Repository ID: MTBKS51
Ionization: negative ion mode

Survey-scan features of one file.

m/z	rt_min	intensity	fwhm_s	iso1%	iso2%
1075.145	4.90	1.3e2	3	-	-
728.070	4.90	1.2e2	5	57	-
147.044	4.90	7.6e1	4	-	-
163.040	4.90	7.0e1	3	-	-
1466.150	4.90	5.9e1	4	-	-
748.066	4.90	5.6e1	5	67	-
764.057	4.90	4.8e1	6	-	-
1019.218	4.90	4.6e1	2	-	-
1807.209	4.90	4.5e1	4	-	-
677.129	4.90	3.1e3	4	34	-
223.039	4.90	2.3e3	3	-	-
164.042	4.90	8.6e2	5	-	-
224.064	4.90	7.9e2	5	-	-
133.013	4.90	7.7e2	4	-	-
438.995	4.90	6.2e2	5	29	-
208.035	4.90	4.4e2	4	-	-
731.055	4.90	4.2e2	8	-	-
179.069	4.90	4.1e2	5	-	-
115.002	4.90	3.4e2	4	-	-
701.124	4.90	2.8e2	4	46	-
223.415	4.90	2.7e2	2	-	-
222.053	4.90	2.3e2	5	-	-
1073.144	4.90	1.9e2	3	-	-
401.124	4.90	1.8e2	4	28	-
225.062	4.90	1.7e2	3	-	-
165.052	4.90	1.4e2	5	-	-
737.068	4.90	1.3e2	4	40	26
1070.135	4.90	1.2e2	4	98	82
223.512	4.90	1.1e2	3	-	-
711.141	4.90	1.1e2	4	-	-
665.140	4.90	8.7e1	7	-	-
239.059	4.90	7.8e1	3	-	-
800.108	4.90	6.9e1	4	-	-
166.063	4.90	6.1e1	4	-	-
1077.153	4.90	6.1e1	4	-	-
740.067	4.90	5.6e1	4	-	-
649.171	4.90	5.6e1	4	-	-
207.031	4.90	4.8e1	5	-	-
427.101	4.91	5.2e2	4	26	-
517.133	4.91	2.3e2	5	32	-
149.024	4.91	1.7e2	5	-	-
561.125	4.91	1.6e2	5	34	-
717.086	4.91	1.0e2	3	-	-
338.065	4.91	8.7e1	5	-	-
209.043	4.91	7.0e1	4	-	-
180.075	4.91	5.5e1	4	-	-
1041.168	4.91	5.4e1	4	-	-
341.086	4.91	4.6e1	5	-	-
730.049	4.92	5.0e2	8	-	-
736.079	4.92	1.2e2	4	-	-
178.064	4.92	7.0e1	8	-	-
741.066	4.92	5.2e1	4	75	-
1126.049	4.92	5.2e1	3	-	-
455.036	4.93	5.3e1	5	-	-
768.036	4.93	5.3e1	6	-	-
577.148	4.95	6.7e1	4	45	-
395.001	4.96	6.0e1	7	-	-
701.115	4.97	1.3e2	4	-	-
533.173	4.97	9.1e1	4	22	-
717.068	4.97	5.6e1	3	-	-
455.043	4.97	5.5e1	4	-	-
1126.074	4.97	5.3e1	4	-	-
420.990	4.98	9.0e1	5	-	-
526.002	4.98	8.7e1	4	-	-
134.019	4.98	5.4e1	4	-	-
1125.045	4.98	5.4e1	2	-	-
143.952	4.98	4.6e1	6	-	-
421.996	4.99	1.0e2	9	-	-
428.112	4.99	7.6e1	4	-	-
187.941	4.99	5.3e1	4	-	-
392.992	4.99	4.7e1	5	-	-
1071.151	4.99	4.6e1	4	-	-
357.134	5.06	1.9e2	5	-	-
519.181	5.06	1.0e2	6	-	-
753.225	5.06	5.7e1	12	-	-
519.188	5.07	1.1e2	4	-	-
498.160	5.07	5.8e1	3	-	-
358.143	5.07	4.7e1	5	-	-
207.029	5.11	1.1e2	4	-	-
427.109	5.11	5.5e1	8	-	-
119.050	5.11	5.4e1	4	13	-
223.063	5.12	7.6e1	15	-	-
469.207	5.13	7.8e1	4	-	-
979.351	5.25	5.4e1	6	51	-
501.159	5.27	7.0e1	5	-	-
500.156	5.27	6.0e1	4	-	-
462.089	5.28	1.4e3	4	20	19
478.087	5.29	6.7e2	5	19	18
821.329	5.35	8.4e1	7	42	-
837.316	5.36	9.7e1	4	49	-
821.321	5.36	7.2e1	5	49	-
137.010	5.40	4.3e1	12	-	-
757.228	5.40	4.8e1	8	53	-
693.102	5.42	7.0e1	4	-	-
385.146	5.42	6.2e1	5	-	-
591.163	5.43	3.5e3	5	-	-
592.174	5.43	1.2e3	5	24	-
419.093	5.43	8.4e1	5	27	-
691.094	5.44	1.7e2	6	34	-
1236.269	5.44	7.4e1	4	-	-
573.163	5.44	4.7e1	4	-	-
690.092	5.45	1.3e2	5	-	-
223.062	5.45	9.1e1	4	-	-
737.095	5.45	8.7e1	5	41	-
708.106	5.45	4.8e1	5	-	-
225.115	5.66	5.6e1	6	11	-
225.113	5.67	4.6e1	4	13	-
492.101	5.72	5.3e1	6	-	-
543.171	5.72	4.3e1	6	-	-
591.164	5.74	3.1e3	6	30	8
736.091	5.75	2.7e2	7	47	17
691.088	5.75	1.2e2	7	49	-
1236.267	5.75	5.7e1	3	-	-
367.106	5.76	1.4e2	6	-	-
223.063	5.76	1.1e2	6	18	-
693.094	5.78	6.4e1	6	44	-
851.338	5.92	1.1e2	4	59	22
836.345	5.92	6.6e1	6	-	-
519.315	5.93	4.8e1	7	-	-
575.025	5.99	2.4e2	7	29	23
835.339	5.99	1.4e2	7	-	-
476.089	6.00	4.2e3	5	-	-
477.104	6.00	1.4e3	7	-	-
478.103	6.00	1.3e3	6	18	9
547.032	6.00	4.7e1	4	-	-
492.099	6.00	1.3e3	8	23	19
591.018	6.00	6.7e1	8	-	-
593.170	6.05	4.8e1	6	-	-
591.170	6.18	4.7e2	22	31	-
690.089	6.18	5.0e1	10	-	-
519.318	6.30	6.1e1	10	36	31
592.181	6.34	7.1e1	4	-	-
640.106	6.37	7.0e1	9	-	-
641.108	6.37	6.0e1	6	-	-
591.177	6.43	4.6e1	2	-	-
563.097	7.99	4.6e1	6	-	-
562.104	8.03	4.3e1	5	-	-
115.921	8.36	4.4e1	6	-	-
115.920	8.52	5.0e1	56	-	-
530.085	8.95	2.9e2	9	34	-
530.088	9.37	1.2e2	15	32	-
485.276	9.83	8.3e1	7	29	-
249.186	9.83	5.7e1	3	-	-
531.281	9.83	9.6e1	10	-	-
485.269	9.86	6.9e1	10	-	-
721.359	10.07	6.8e1	8	49	-
675.358	10.10	1.1e2	6	-	-
675.356	10.16	8.1e1	18	-	-
721.359	10.19	5.2e1	11	-	-
485.274	10.35	4.5e1	6	-	-
100.932	10.52	4.2e1	52	-	-
721.359	10.56	4.2e1	10	-	-
675.360	10.60	5.7e1	12	-	-
675.351	10.64	5.5e1	3	41	-
265.152	11.31	5.0e1	3	-	-
100.932	11.52	4.6e1	35	-	-
311.170	12.79	4.2e1	9	-	-
485.282	12.84	4.4e1	15	-	-
134.894	12.87	4.9e1	14	-	-
485.289	12.95	5.1e1	8	-	-
311.171	12.95	4.4e1	15	-	-
117.928	13.05	4.6e1	28	-	-
485.283	13.12	5.4e1	11	-	-
117.929	13.33	4.4e1	21	-	-
485.286	13.45	6.5e1	20	-	-
134.895	13.54	4.7e1	45	-	-
485.280	13.56	5.5e1	20	-	-
117.927	13.67	4.5e1	9	-	-
134.896	13.94	4.6e1	3	-	-
117.927	14.36	4.9e1	50	-	-
405.269	14.62	5.4e1	21	-	-
199.850	14.67	5.0e1	8	-	-
117.928	14.70	4.8e1	9	-	-
199.851	14.93	6.7e1	16	-	-
144.923	15.03	5.2e1	16	-	-
216.850	15.09	4.8e1	5	-	-
125.930	15.16	5.1e1	7	-	-
200.857	15.17	7.2e1	22	-	-
395.258	15.23	5.1e1	9	-	-
199.851	15.28	9.2e1	20	-	-
117.926	15.30	9.9e1	43	-	-
114.936	15.30	4.7e1	16	-	-
405.267	15.31	1.2e2	54	-	-
125.928	15.35	5.3e1	52	-	-
216.854	15.36	6.6e1	16	-	-
200.856	15.42	8.6e1	20	-	-
144.923	15.42	6.5e1	32	-	-
795.520	15.43	4.6e1	12	-	-
116.924	15.46	4.1e2	133	-	-
114.933	15.46	4.4e1	9	-	-
101.932	15.48	4.8e1	14	-	-
821.547	15.58	4.6e1	7	70	-
125.931	15.59	5.2e1	6	-	-
101.930	15.59	4.3e1	9	-	-
821.536	15.60	4.8e1	10	68	-
200.854	15.71	1.2e2	5	-	-
101.932	15.82	5.4e1	24	-	-
960.601	15.84	7.2e1	14	-	-
144.923	15.84	4.7e1	46	-	-
959.592	15.88	1.3e2	11	62	-
